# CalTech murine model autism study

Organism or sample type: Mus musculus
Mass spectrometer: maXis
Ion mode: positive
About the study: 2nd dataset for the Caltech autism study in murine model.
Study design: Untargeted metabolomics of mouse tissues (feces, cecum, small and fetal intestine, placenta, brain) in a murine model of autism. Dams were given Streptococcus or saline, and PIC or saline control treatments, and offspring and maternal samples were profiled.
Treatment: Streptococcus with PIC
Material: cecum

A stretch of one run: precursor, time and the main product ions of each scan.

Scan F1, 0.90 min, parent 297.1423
abundant [over 33%]: 297.1449
less abundant [8 to 33%]: 128.0709 / 153.0401 / 166.0705 / 168.0656 / 175.0761 / 230.9970 / 251.0773 / 295.1337 / 295.1703

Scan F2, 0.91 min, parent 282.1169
abundant [over 33%]: 150.0739 / 151.0648 / 153.0355 / 192.0603 / 213.0931 / 239.1569 / 245.1376 / 263.1435 / 280.1080 / 282.1155

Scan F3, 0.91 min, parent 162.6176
abundant [over 33%]: 137.0599
less abundant [8 to 33%]: 75.0924 / 86.0377 / 138.0630 / 146.1678 / 154.1078
low abundance [up to 8%]: 95.0106 / 129.1427 / 145.0836 / 150.0492

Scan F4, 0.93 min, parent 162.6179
abundant [over 33%]: 137.0587 / 146.1658
less abundant [8 to 33%]: 100.0772 / 154.1019
low abundance [up to 8%]: 97.9940 / 118.0528 / 146.1417 / 147.1704 / 150.0565 / 151.0518

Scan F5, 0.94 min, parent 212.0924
abundant [over 33%]: 212.0899
less abundant [8 to 33%]: 84.0428 / 84.0830 / 119.0561 / 126.0544 / 148.0770 / 151.0878 / 157.1274 / 190.1300 / 191.0282

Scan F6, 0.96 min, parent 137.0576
abundant [over 33%]: 137.0556
less abundant [8 to 33%]: 104.0119 / 122.0347
low abundance [up to 8%]: 91.0569 / 97.0071 / 109.0632 / 119.0338 / 119.0520 / 120.0441

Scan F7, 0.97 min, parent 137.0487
abundant [over 33%]: 137.0484
less abundant [8 to 33%]: 96.0437 / 110.0358 / 130.0790
low abundance [up to 8%]: 119.0731 / 122.0152

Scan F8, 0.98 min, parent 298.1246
abundant [over 33%]: 86.0973 / 138.0515 / 152.0529 / 154.0883 / 156.0798 / 158.0829 / 166.0727 / 251.1380 / 263.1423 / 298.1254

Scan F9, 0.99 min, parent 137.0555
abundant [over 33%]: 96.0461 / 105.0434

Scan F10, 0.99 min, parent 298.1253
abundant [over 33%]: 121.9535 / 136.0809 / 156.0256 / 239.0495 / 239.1022 / 251.0869 / 263.1462 / 280.1169 / 281.1051 / 296.1522

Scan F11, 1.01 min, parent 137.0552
abundant [over 33%]: 122.0377

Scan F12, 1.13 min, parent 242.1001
abundant [over 33%]: 127.0499 / 242.1028
less abundant [8 to 33%]: 99.0440 / 182.0758 / 206.0414 / 216.1262 / 223.0566 / 225.0500 / 226.0712 / 235.1443

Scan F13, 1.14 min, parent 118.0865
abundant [over 33%]: 118.0870
less abundant [8 to 33%]: 101.0592

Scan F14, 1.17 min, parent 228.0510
abundant [over 33%]: 99.0815 / 110.0702 / 126.0551 / 133.0363 / 134.0963 / 155.0818 / 159.0932 / 159.9675 / 179.0947 / 197.1003

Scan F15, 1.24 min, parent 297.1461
abundant [over 33%]: 120.0753 / 183.1118 / 205.1361 / 236.9720 / 252.1341 / 264.0890 / 284.2254 / 295.1082 / 295.1415 / 295.1732

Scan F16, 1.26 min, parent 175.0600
abundant [over 33%]: 175.0598
less abundant [8 to 33%]: 83.0411 / 135.0050 / 144.0930 / 147.0265 / 151.0321 / 152.0427 / 157.0754 / 163.0265 / 163.0419

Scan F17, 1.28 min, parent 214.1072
abundant [over 33%]: 110.0745 / 116.0624 / 143.9936 / 162.0037 / 169.0472 / 188.0180 / 195.0248 / 196.0931 / 205.1042 / 214.1054

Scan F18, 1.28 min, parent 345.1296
abundant [over 33%]: 345.1293
less abundant [8 to 33%]: 102.0530 / 193.0163 / 198.0807 / 203.0951 / 259.1216 / 284.1117 / 303.1158 / 327.1210 / 343.1542

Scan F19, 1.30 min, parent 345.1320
abundant [over 33%]: 156.0739 / 345.1295
less abundant [8 to 33%]: 116.0692 / 150.0510 / 151.0613 / 187.0787 / 303.0967 / 328.1373 / 343.1373 / 343.1887

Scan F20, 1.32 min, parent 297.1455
abundant [over 33%]: 120.0807 / 192.0387 / 239.1013 / 251.1038 / 257.2456 / 263.1409 / 276.0761 / 280.1149 / 295.1273 / 295.1524

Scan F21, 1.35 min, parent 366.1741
abundant [over 33%]: 110.0726 / 136.0748 / 156.0789 / 211.1063 / 347.1347 / 349.1303 / 359.1682 / 364.1173 / 364.1784 / 364.2245

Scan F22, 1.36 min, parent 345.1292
abundant [over 33%]: 345.1301
less abundant [8 to 33%]: 135.0954 / 203.0753 / 227.0876 / 228.1319 / 231.0703 / 284.1220 / 326.1450 / 327.0954 / 327.1162

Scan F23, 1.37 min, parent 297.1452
abundant [over 33%]: 297.1451
less abundant [8 to 33%]: 104.1183 / 126.0535 / 149.0590 / 180.0692 / 212.1708 / 255.1208 / 280.1190 / 281.0706 / 295.1292

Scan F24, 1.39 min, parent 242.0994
abundant [over 33%]: 242.0967
less abundant [8 to 33%]: 100.1164 / 120.0761 / 131.0515 / 178.0992 / 206.0510 / 224.0544 / 232.0935
low abundance [up to 8%]: 94.0280 / 169.0567

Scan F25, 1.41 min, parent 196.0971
abundant [over 33%]: 150.0549 / 196.0991
less abundant [8 to 33%]: 123.0604 / 133.0266 / 133.0803 / 137.0566 / 142.1818 / 152.0751 / 154.0848 / 168.0680

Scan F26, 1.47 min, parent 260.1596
abundant [over 33%]: 129.0676 / 132.1017 / 260.1577
less abundant [8 to 33%]: 97.0643 / 120.0807 / 176.0554 / 228.1304 / 238.1532 / 242.0996 / 258.2189

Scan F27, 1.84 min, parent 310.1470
abundant [over 33%]: 310.1476
less abundant [8 to 33%]: 146.0264
low abundance [up to 8%]: 86.0960 / 208.0948 / 253.1177 / 264.1416 / 291.1403 / 308.1113 / 308.1312 / 308.1791

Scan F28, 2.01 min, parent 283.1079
abundant [over 33%]: 137.0663 / 142.0827 / 146.0585 / 154.0552 / 166.0626 / 188.0702 / 242.0874 / 264.1335 / 264.1682 / 267.1126

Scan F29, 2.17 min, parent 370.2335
abundant [over 33%]: 370.2327
less abundant [8 to 33%]: 110.0723 / 156.0762 / 181.0503 / 324.2280 / 368.1785
low abundance [up to 8%]: 84.0839 / 121.0920 / 368.2135 / 368.2365

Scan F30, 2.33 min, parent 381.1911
abundant [over 33%]: 130.0873 / 152.0673 / 181.1013 / 222.1286 / 223.1513 / 255.1718 / 317.1759 / 363.1848 / 379.1449 / 379.2280

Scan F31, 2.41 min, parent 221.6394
abundant [over 33%]: 162.0552
less abundant [8 to 33%]: 107.0484 / 163.0573 / 190.0497
low abundance [up to 8%]: 121.0609 / 134.0594 / 144.0444 / 148.0388 / 206.1179

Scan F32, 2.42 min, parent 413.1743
abundant [over 33%]: 250.1448
less abundant [8 to 33%]: 86.0976 / 174.0949 / 204.1383 / 232.1334 / 251.1465 / 411.1915 / 411.2161 / 411.2696 / 413.1804

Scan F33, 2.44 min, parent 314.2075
abundant [over 33%]: 314.2062
less abundant [8 to 33%]: 172.1070 / 225.0749 / 269.1002
low abundance [up to 8%]: 86.0967 / 185.1291 / 188.0717 / 201.1203 / 251.0937 / 312.1899

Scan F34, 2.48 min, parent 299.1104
abundant [over 33%]: 299.1095
less abundant [8 to 33%]: 110.0731 / 134.0964 / 280.1637 / 282.1340 / 297.1473 / 297.1771
low abundance [up to 8%]: 154.1246 / 192.1019 / 281.1146

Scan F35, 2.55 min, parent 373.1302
abundant [over 33%]: 86.0974 / 167.0693 / 215.1404 / 217.0516 / 217.0875 / 356.1168 / 362.1794 / 371.1260 / 371.1869 / 371.2235

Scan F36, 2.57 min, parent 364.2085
abundant [over 33%]: 364.2109
less abundant [8 to 33%]: 84.0796 / 120.0791 / 137.0602 / 166.0912 / 209.0825 / 285.0873 / 302.1197 / 327.1059 / 362.1804

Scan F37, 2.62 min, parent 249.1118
abundant [over 33%]: 249.1113
less abundant [8 to 33%]: 133.0588 / 144.0888 / 148.1144 / 161.0965 / 175.0793 / 186.0910 / 187.0712 / 204.0755 / 216.1489

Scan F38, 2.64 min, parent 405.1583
abundant [over 33%]: 86.0982 / 116.0704 / 161.0598 / 180.1017 / 203.0687 / 285.0779 / 402.8457 / 403.1241 / 403.1462 / 403.2058

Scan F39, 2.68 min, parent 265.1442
abundant [over 33%]: 247.1368 / 265.1439
less abundant [8 to 33%]: 84.0833 / 120.0820 / 121.0645 / 123.0806 / 131.0869 / 141.0765 / 175.0663 / 189.1254

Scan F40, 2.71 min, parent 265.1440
abundant [over 33%]: 265.1443
less abundant [8 to 33%]: 95.0849 / 123.0800 / 164.1093 / 174.0728 / 175.0717 / 175.1126 / 241.1087 / 247.0604 / 255.1461

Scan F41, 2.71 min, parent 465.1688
abundant [over 33%]: 220.1332 / 237.1597 / 385.2115
less abundant [8 to 33%]: 121.0650 / 149.0604 / 238.1599 / 386.2157 / 463.2204 / 465.1680
low abundance [up to 8%]: 237.1114

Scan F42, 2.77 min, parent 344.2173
abundant [over 33%]: 344.2168
less abundant [8 to 33%]: 133.0972 / 150.0872 / 196.1287 / 203.1302 / 309.2069 / 312.1943 / 326.2048 / 342.1451 / 342.1819

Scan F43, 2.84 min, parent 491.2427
abundant [over 33%]: 491.2455
less abundant [8 to 33%]: 167.1060 / 489.1712 / 489.2249 / 489.2757
low abundance [up to 8%]: 86.0973 / 180.1018 / 269.1389 / 488.2707 / 489.1503

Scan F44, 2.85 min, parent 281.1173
abundant [over 33%]: 281.1179
less abundant [8 to 33%]: 86.0966 / 107.0518 / 133.0648 / 145.0666 / 161.0591 / 279.1701
low abundance [up to 8%]: 162.0602 / 187.0758 / 263.1100

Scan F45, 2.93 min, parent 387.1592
abundant [over 33%]: 180.1012
less abundant [8 to 33%]: 181.1055 / 305.1847 / 385.2134
low abundance [up to 8%]: 86.0978 / 126.0914 / 283.0967 / 306.1924 / 385.1771 / 387.1608

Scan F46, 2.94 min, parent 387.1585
abundant [over 33%]: 180.1024
less abundant [8 to 33%]: 81.0337 / 181.1078 / 201.0586 / 305.1875 / 335.0493 / 349.0771 / 367.0747 / 371.1168 / 385.2187

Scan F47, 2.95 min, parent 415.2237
abundant [over 33%]: 220.1337 / 415.2255
less abundant [8 to 33%]: 137.0607 / 138.0646 / 180.1029 / 237.1628 / 250.1427 / 267.1713 / 413.2455 / 413.2981

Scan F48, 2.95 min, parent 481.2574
abundant [over 33%]: 481.2639
less abundant [8 to 33%]: 86.0965 / 136.0733 / 137.0608 / 180.1026 / 184.0730 / 356.2384 / 436.2779 / 479.2226 / 479.2637

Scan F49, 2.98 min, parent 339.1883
abundant [over 33%]: 164.0690 / 182.0822
less abundant [8 to 33%]: 123.0434 / 136.0764 / 180.0998 / 183.0853 / 337.0898 / 337.1802 / 337.2246 / 339.1869

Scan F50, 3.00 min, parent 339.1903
abundant [over 33%]: 136.0780 / 164.0703 / 182.0819
less abundant [8 to 33%]: 165.0721 / 166.0721 / 181.0942 / 319.2226 / 323.0641 / 337.1577 / 337.1923

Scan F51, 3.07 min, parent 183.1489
abundant [over 33%]: 156.1369 / 183.1517
less abundant [8 to 33%]: 97.0665 / 97.9707 / 123.0877 / 127.0587 / 159.9670 / 165.0869
low abundance [up to 8%]: 142.0516 / 177.9776

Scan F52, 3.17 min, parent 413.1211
abundant [over 33%]: 413.1201
less abundant [8 to 33%]: 411.2166 / 411.2925
low abundance [up to 8%]: 120.0823 / 131.0843 / 250.1506 / 379.1922 / 387.7405 / 393.2688 / 395.1458

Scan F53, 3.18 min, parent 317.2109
abundant [over 33%]: 83.0858 / 133.0639 / 143.0842 / 159.1152 / 189.0943 / 197.1298 / 253.1997 / 269.1119 / 299.1983 / 300.2109

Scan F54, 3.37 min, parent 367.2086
abundant [over 33%]: 367.2088
less abundant [8 to 33%]: 110.0739 / 231.0696 / 277.2200 / 295.2251 / 331.2383 / 348.1896 / 365.1741 / 365.2087 / 365.2400

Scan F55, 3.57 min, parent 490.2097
abundant [over 33%]: 410.2546
less abundant [8 to 33%]: 249.1493 / 411.2537 / 488.2857
low abundance [up to 8%]: 123.0435 / 171.1204 / 180.1002 / 293.1924 / 451.2638 / 488.2382

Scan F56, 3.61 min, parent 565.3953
abundant [over 33%]: 565.3972
low abundance [up to 8%]: 86.0981 / 116.0701 / 158.0929 / 159.1143 / 175.1200 / 435.3401 / 453.3337 / 562.3071 / 563.3266

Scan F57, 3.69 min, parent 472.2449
abundant [over 33%]: 180.1021 / 472.2483
less abundant [8 to 33%]: 123.1181 / 165.0916 / 223.0865 / 249.1698 / 347.1628 / 348.1404 / 469.3040 / 470.3041

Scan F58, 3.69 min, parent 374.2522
abundant [over 33%]: 374.2528
less abundant [8 to 33%]: 93.0711 / 174.0787 / 321.2403 / 330.2010 / 336.2257 / 355.2448 / 359.2110 / 372.1659 / 372.2112

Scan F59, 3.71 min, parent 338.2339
abundant [over 33%]: 95.0847 / 130.0853 / 212.0945 / 237.1251 / 301.1775
less abundant [8 to 33%]: 93.0689 / 205.1614 / 260.1595 / 311.1347 / 323.2432

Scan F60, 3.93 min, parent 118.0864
abundant [over 33%]: 118.0858
low abundance [up to 8%]: 96.9932

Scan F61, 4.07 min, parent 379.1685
abundant [over 33%]: 202.1228 / 216.1379 / 217.1450 / 379.1701
less abundant [8 to 33%]: 173.0830 / 174.0892 / 188.1034 / 201.1138 / 203.1249 / 377.2388

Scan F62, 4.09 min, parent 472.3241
abundant [over 33%]: 472.3284
less abundant [8 to 33%]: 275.2001 / 453.3353 / 470.2534 / 470.3025
low abundance [up to 8%]: 148.1192 / 158.1178 / 159.1181 / 347.1584 / 429.2627

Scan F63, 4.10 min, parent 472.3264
abundant [over 33%]: 472.3271
low abundance [up to 8%]: 85.0292 / 144.1032 / 158.1198 / 159.1181 / 180.0998 / 275.2066 / 453.3348 / 469.2752 / 470.2844

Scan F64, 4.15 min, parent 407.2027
abundant [over 33%]: 123.0779 / 216.1376 / 219.0809 / 353.2491 / 387.2607 / 389.2754 / 405.2224 / 405.2647 / 407.2000
less abundant [8 to 33%]: 254.1586

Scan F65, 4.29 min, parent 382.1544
abundant [over 33%]: 182.0505 / 250.1125 / 382.1499
less abundant [8 to 33%]: 182.0182 / 380.2243 / 380.2503
low abundance [up to 8%]: 194.0474 / 288.2090 / 349.2132 / 380.2785

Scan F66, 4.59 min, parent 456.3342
abundant [over 33%]: 456.3310
less abundant [8 to 33%]: 85.0277 / 131.0841 / 161.1332 / 173.1329 / 180.1030 / 199.1463 / 233.1523 / 393.3219 / 454.3398

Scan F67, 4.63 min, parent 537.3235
abundant [over 33%]: 159.1139 / 180.1050 / 362.2371 / 469.3235 / 517.2867 / 523.3348 / 534.3367
less abundant [8 to 33%]: 150.0905 / 487.3056 / 535.3464

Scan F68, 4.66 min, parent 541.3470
abundant [over 33%]: 541.3461
less abundant [8 to 33%]: 175.1174 / 439.2938 / 451.3036 / 457.3122 / 487.3217 / 505.3312 / 523.3422 / 538.3184 / 539.3292

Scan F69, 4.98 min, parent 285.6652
abundant [over 33%]: 215.1183 / 224.1254 / 233.1269 / 242.1340 / 254.1447 / 263.1481 / 272.1550
less abundant [8 to 33%]: 251.1413 / 260.1464 / 274.1573

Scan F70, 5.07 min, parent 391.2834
abundant [over 33%]: 353.2473 / 355.2635 / 371.2548 / 373.2731 / 389.2663 / 391.2804
less abundant [8 to 33%]: 159.1160 / 213.1658 / 337.2483 / 354.2561

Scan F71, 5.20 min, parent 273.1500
abundant [over 33%]: 223.1157 / 232.1204
less abundant [8 to 33%]: 79.0547 / 131.9731 / 217.1193 / 224.1209 / 227.1277 / 234.1098 / 261.1404 / 262.1365

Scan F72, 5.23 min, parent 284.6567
abundant [over 33%]: 223.1174 / 232.1221 / 273.1544
less abundant [8 to 33%]: 199.1037 / 204.1007 / 213.1188 / 214.1138 / 261.1477 / 262.1438 / 265.1819

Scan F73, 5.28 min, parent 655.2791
abundant [over 33%]: 655.2767
less abundant [8 to 33%]: 596.2667
low abundance [up to 8%]: 171.1206 / 355.2624 / 523.2327 / 524.2434 / 537.2455 / 551.2579 / 597.2756 / 653.3668

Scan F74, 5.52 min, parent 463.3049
abundant [over 33%]: 253.1949 / 271.2059 / 289.2173 / 463.2998
less abundant [8 to 33%]: 169.0982 / 173.1355 / 211.1520 / 287.2021 / 461.2829 / 461.3345

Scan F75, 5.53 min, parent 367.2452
abundant [over 33%]: 367.2434
less abundant [8 to 33%]: 365.3262
low abundance [up to 8%]: 130.0868 / 139.0744 / 171.0581 / 315.1524 / 327.2340 / 331.1079 / 331.1850 / 350.2725

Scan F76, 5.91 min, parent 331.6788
abundant [over 33%]: 239.1350 / 270.1362 / 279.1446
less abundant [8 to 33%]: 163.0699 / 228.1340 / 266.1543 / 270.2793 / 288.1483 / 297.1504 / 313.2241

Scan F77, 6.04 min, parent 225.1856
abundant [over 33%]: 225.1849
less abundant [8 to 33%]: 111.1161 / 148.1131 / 181.1478 / 185.0510 / 192.0901 / 209.0558
low abundance [up to 8%]: 150.0479 / 178.0660 / 193.1165

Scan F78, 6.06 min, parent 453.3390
abundant [over 33%]: 453.3371
less abundant [8 to 33%]: 121.1039 / 159.1169 / 187.1475 / 215.1780 / 267.2100 / 435.2829 / 435.3233 / 451.2625 / 451.3148

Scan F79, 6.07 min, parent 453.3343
abundant [over 33%]: 453.3339
less abundant [8 to 33%]: 109.1039 / 147.1155 / 159.1199 / 215.1807 / 290.2193 / 435.3139 / 451.2547 / 451.3119 / 451.3562

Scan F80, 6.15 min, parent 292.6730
abundant [over 33%]: 231.1359 / 240.1386 / 252.1597 / 258.1496 / 259.1731 / 267.1546 / 270.1573
less abundant [8 to 33%]: 224.1255 / 260.1792 / 279.1606

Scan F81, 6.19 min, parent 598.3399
abundant [over 33%]: 162.0560 / 208.0600
less abundant [8 to 33%]: 190.0470 / 355.2650 / 575.3287 / 577.3379 / 578.3644 / 595.3546
low abundance [up to 8%]: 529.3169 / 547.3318

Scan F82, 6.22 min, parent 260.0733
abundant [over 33%]: 245.0509 / 260.0722
less abundant [8 to 33%]: 101.8906 / 171.0713 / 188.0513 / 202.1695 / 207.1130 / 216.0482 / 236.0966 / 241.1878

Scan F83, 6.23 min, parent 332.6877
abundant [over 33%]: 95.0868 / 109.1008 / 151.0762 / 227.1532 / 249.1497 / 262.1409 / 271.1450 / 272.1573 / 279.1430 / 321.1793

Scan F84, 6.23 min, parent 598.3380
abundant [over 33%]: 162.0548 / 208.0596 / 355.2641
less abundant [8 to 33%]: 163.0578 / 190.0482 / 575.3307 / 598.3463
low abundance [up to 8%]: 209.0626 / 356.2680 / 562.3175

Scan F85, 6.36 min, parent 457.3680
abundant [over 33%]: 95.0864 / 421.3459 / 427.3549 / 439.3570 / 457.3632
less abundant [8 to 33%]: 109.1016 / 111.0801 / 121.1014 / 161.1328 / 440.3649

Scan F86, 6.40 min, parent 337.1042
abundant [over 33%]: 335.2249 / 337.1008
less abundant [8 to 33%]: 105.0682 / 178.0493 / 266.0689 / 293.2472 / 307.6980 / 314.2197 / 315.0859 / 317.2106

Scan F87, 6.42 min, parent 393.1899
abundant [over 33%]: 182.0202 / 223.0596 / 238.0802 / 294.1451
less abundant [8 to 33%]: 154.0260 / 217.0488 / 239.0901 / 319.1159 / 325.2352 / 393.1936

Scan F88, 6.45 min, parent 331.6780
abundant [over 33%]: 149.0590 / 256.1520 / 279.1380 / 298.1819 / 306.1742 / 306.6722 / 308.6655 / 320.1694 / 320.6719 / 329.1763

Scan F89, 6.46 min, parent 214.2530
abundant [over 33%]: 214.2502
less abundant [8 to 33%]: 125.9854 / 143.9980 / 154.0802 / 178.0749 / 195.1771
low abundance [up to 8%]: 172.9571 / 196.0918

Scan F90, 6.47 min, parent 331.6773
abundant [over 33%]: 149.1319 / 234.1190 / 248.1386 / 256.1428 / 257.2292 / 320.1717 / 320.6702 / 321.1712 / 329.1909 / 329.6781

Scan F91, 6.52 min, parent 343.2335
abundant [over 33%]: 334.2296 / 343.2309
less abundant [8 to 33%]: 83.0848 / 164.1176 / 277.2061 / 302.2178 / 325.2169 / 325.7272 / 341.1403 / 341.2565

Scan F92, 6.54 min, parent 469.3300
abundant [over 33%]: 173.1301 / 201.1614 / 451.3332 / 467.3275 / 469.3263
less abundant [8 to 33%]: 119.0856 / 121.1028 / 187.1507 / 275.1668 / 452.3233

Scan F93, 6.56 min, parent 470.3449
abundant [over 33%]: 470.3433
less abundant [8 to 33%]: 121.1021 / 241.1974 / 425.3409 / 451.3018 / 455.3248
low abundance [up to 8%]: 159.1163 / 161.1348 / 215.1760 / 277.2176

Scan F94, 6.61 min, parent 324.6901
abundant [over 33%]: 263.1497 / 272.1526
less abundant [8 to 33%]: 123.0440 / 189.1035 / 233.0715 / 243.1716 / 271.1461 / 280.1505 / 313.1824 / 323.1239

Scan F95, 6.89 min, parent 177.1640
abundant [over 33%]: 177.1667
less abundant [8 to 33%]: 149.0069 / 167.0204
low abundance [up to 8%]: 111.1144 / 130.9981

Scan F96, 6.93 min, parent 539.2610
abundant [over 33%]: 539.2612
less abundant [8 to 33%]: 497.3574
low abundance [up to 8%]: 203.1342 / 461.2543 / 498.3675 / 499.0406 / 507.4899 / 536.3082 / 537.2635 / 537.3485

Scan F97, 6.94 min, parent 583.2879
abundant [over 33%]: 583.2872
low abundance [up to 8%]: 104.1068 / 184.0724 / 557.3569 / 561.3713 / 562.3767 / 568.3462 / 580.3506 / 581.2742 / 581.4011

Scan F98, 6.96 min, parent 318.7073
abundant [over 33%]: 307.2005
less abundant [8 to 33%]: 97.9910 / 116.0025 / 248.1638 / 266.1731 / 286.6849 / 307.7005 / 308.1995 / 316.2025 / 316.7052

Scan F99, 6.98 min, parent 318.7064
abundant [over 33%]: 307.1985 / 307.6990 / 316.2037
less abundant [8 to 33%]: 230.1471 / 248.1599 / 257.1673 / 266.1756 / 286.6838 / 295.6924 / 308.2050

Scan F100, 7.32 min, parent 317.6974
abundant [over 33%]: 197.1306 / 225.1604 / 234.1635 / 298.3096 / 306.1921 / 306.6924
less abundant [8 to 33%]: 266.1654 / 305.1804 / 315.1966 / 316.1860

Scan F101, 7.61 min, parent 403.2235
abundant [over 33%]: 403.2203
less abundant [8 to 33%]: 128.1161 / 147.1283 / 177.1668 / 238.0759 / 250.1312 / 369.7358 / 381.2628 / 385.3471 / 391.7345

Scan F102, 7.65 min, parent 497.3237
abundant [over 33%]: 131.0696 / 497.3234
less abundant [8 to 33%]: 455.3525 / 456.3609
low abundance [up to 8%]: 155.0094 / 267.0635 / 437.3497 / 479.2809 / 495.3000 / 495.3460

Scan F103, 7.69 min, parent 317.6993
abundant [over 33%]: 303.6894 / 306.1916 / 306.6946 / 315.2000 / 315.6947
less abundant [8 to 33%]: 238.1481 / 256.1595 / 265.1680 / 304.1915 / 316.1983

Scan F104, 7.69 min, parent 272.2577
abundant [over 33%]: 272.2612
less abundant [8 to 33%]: 95.0879 / 244.2653
low abundance [up to 8%]: 90.0567 / 96.0935 / 154.9892 / 161.1316 / 226.9801 / 250.1392 / 253.2177

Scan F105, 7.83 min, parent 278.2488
abundant [over 33%]: 149.0223 / 278.2472
less abundant [8 to 33%]: 133.1054 / 150.0277 / 164.0525 / 175.0132 / 205.0805 / 236.1432 / 250.2515 / 257.1384

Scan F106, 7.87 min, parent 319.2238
abundant [over 33%]: 319.2228
less abundant [8 to 33%]: 126.0883 / 131.0770 / 185.1134 / 220.1239 / 224.9933 / 246.1509 / 256.1551 / 275.1538 / 297.2019

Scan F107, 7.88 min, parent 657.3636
abundant [over 33%]: 317.0627
less abundant [8 to 33%]: 98.9832 / 109.0297 / 173.0202 / 207.0043 / 243.0254 / 281.0399 / 318.0665 / 565.3082
low abundance [up to 8%]: 171.0032

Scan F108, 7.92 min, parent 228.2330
abundant [over 33%]: 228.2300
less abundant [8 to 33%]: 163.9708 / 186.1272 / 191.0668 / 197.1288 / 198.1371 / 205.9649
low abundance [up to 8%]: 121.0915 / 163.9451 / 204.1346

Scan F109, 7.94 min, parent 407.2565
abundant [over 33%]: 112.9988 / 169.0248
less abundant [8 to 33%]: 95.0882 / 133.0664 / 137.1317 / 185.0174 / 186.9967 / 187.0334 / 400.2239 / 405.3563

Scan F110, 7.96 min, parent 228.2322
abundant [over 33%]: 85.0919 / 102.9975 / 111.1195 / 118.9248 / 121.9731 / 129.0938 / 149.1160 / 158.0776 / 176.9667 / 195.1140

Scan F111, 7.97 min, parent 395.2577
abundant [over 33%]: 169.0255
less abundant [8 to 33%]: 111.1180 / 112.9997 / 183.0431 / 207.1003 / 283.2579 / 293.2963 / 393.2112 / 393.3455 / 395.2583

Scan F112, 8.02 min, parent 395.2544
abundant [over 33%]: 169.0249
less abundant [8 to 33%]: 112.9989 / 207.2158 / 283.2686 / 393.3423 / 395.2569
low abundance [up to 8%]: 83.0837 / 111.1121 / 225.2180 / 393.3091

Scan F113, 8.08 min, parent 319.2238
abundant [over 33%]: 319.2278
less abundant [8 to 33%]: 247.1591 / 256.1606 / 265.1607 / 286.1869 / 303.6844 / 306.1696 / 306.1957 / 306.2732 / 306.6924

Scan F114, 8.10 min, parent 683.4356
abundant [over 33%]: 683.4351
low abundance [up to 8%]: 291.2036 / 419.2144 / 557.2822 / 597.3225 / 680.4309 / 680.4749 / 681.3799 / 681.4320 / 681.4868

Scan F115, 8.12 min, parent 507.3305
abundant [over 33%]: 507.3288
less abundant [8 to 33%]: 145.0852
low abundance [up to 8%]: 155.0706 / 243.1190 / 259.1227 / 281.0765 / 447.5183 / 453.2483 / 493.2979 / 505.0698

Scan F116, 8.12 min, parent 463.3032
abundant [over 33%]: 463.3029
low abundance [up to 8%]: 151.0775 / 186.0829 / 209.1671 / 215.0895 / 337.1635 / 377.1883 / 427.3215 / 428.3323 / 443.3375

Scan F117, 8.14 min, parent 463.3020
abundant [over 33%]: 463.3020
low abundance [up to 8%]: 151.0776 / 167.0317 / 317.2434 / 418.0404 / 420.7719 / 427.3203 / 443.3492 / 444.2587 / 461.2572

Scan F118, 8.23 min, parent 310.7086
abundant [over 33%]: 240.1632 / 249.1665 / 292.2637 / 299.2019 / 308.2061
less abundant [8 to 33%]: 231.1599 / 287.6899 / 293.2664 / 299.7049 / 308.7076
